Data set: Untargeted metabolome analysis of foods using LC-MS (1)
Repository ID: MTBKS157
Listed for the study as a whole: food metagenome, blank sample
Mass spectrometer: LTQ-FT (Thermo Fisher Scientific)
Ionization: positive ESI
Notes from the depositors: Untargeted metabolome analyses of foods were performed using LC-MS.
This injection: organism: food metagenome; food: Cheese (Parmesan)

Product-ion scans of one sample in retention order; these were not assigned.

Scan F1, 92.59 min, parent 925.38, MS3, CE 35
+++, > 33 %: [648.6128; 601.5043; 580.4359; 542.0026; 456.5313]

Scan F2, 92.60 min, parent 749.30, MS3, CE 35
+++, > 33 %: [730.4302; 692.6655; 623.5602; 622.6823; 555.2063; 353.2222; 351.0807; 315.3102; 309.4064; 291.4503]

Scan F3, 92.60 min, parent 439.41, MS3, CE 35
+++, > 33 %: [211.0988; 155.0342]
++, 8–33 %: [239.1808; 221.2020; 183.1449; 141.8059; 136.9257]
+, ≤ 8 %: [267.3880; 193.0593; 149.9008]

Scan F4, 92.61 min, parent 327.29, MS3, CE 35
+++, > 33 %: [154.9991]
++, 8–33 %: [99.0099]
+, ≤ 8 %: [136.9880; 96.9685; 95.1201]

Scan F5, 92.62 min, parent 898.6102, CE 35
+++, > 33 %: [881.3359]
+, ≤ 8 %: [837.4022; 755.4254; 573.3026; 485.2720; 397.2237; 353.1433; 335.1165; 309.0392; 291.2297]

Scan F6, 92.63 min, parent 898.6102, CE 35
+++, > 33 %: [882.4767; 881.4069]
+, ≤ 8 %: [863.1826; 838.4769; 837.5178; 573.3445; 397.1248; 353.1304; 335.2446; 291.3016]

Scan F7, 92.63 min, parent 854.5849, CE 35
+++, > 33 %: [838.3636; 837.3284]
+, ≤ 8 %: [793.3329; 529.3412; 485.1330; 441.2619; 397.3098; 353.0977; 335.1482; 291.1894]

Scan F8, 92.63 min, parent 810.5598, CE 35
+++, > 33 %: [793.4250]
+, ≤ 8 %: [749.4615; 667.4116; 353.1606; 335.0875; 291.3123]

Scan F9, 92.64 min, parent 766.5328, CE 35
+++, > 33 %: [749.4323]
++, 8–33 %: [748.8309; 291.2086]
+, ≤ 8 %: [731.0828; 705.4551; 661.4366; 623.4460; 573.2589; 378.9471; 335.0573]

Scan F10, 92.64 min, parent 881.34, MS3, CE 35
+++, > 33 %: [816.7881; 749.9472; 573.2988]
++, 8–33 %: [861.9467; 719.8682; 474.8684; 367.2549; 343.5421]

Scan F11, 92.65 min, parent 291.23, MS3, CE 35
+++, > 33 %: [247.1889; 164.9681]
++, 8–33 %: [177.2533]

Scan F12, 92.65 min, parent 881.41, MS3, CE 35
+++, > 33 %: [775.5684; 573.4673; 463.6788; 335.1998; 325.4806; 319.2243; 291.4312]
++, 8–33 %: [863.2148; 837.6644; 441.3220]
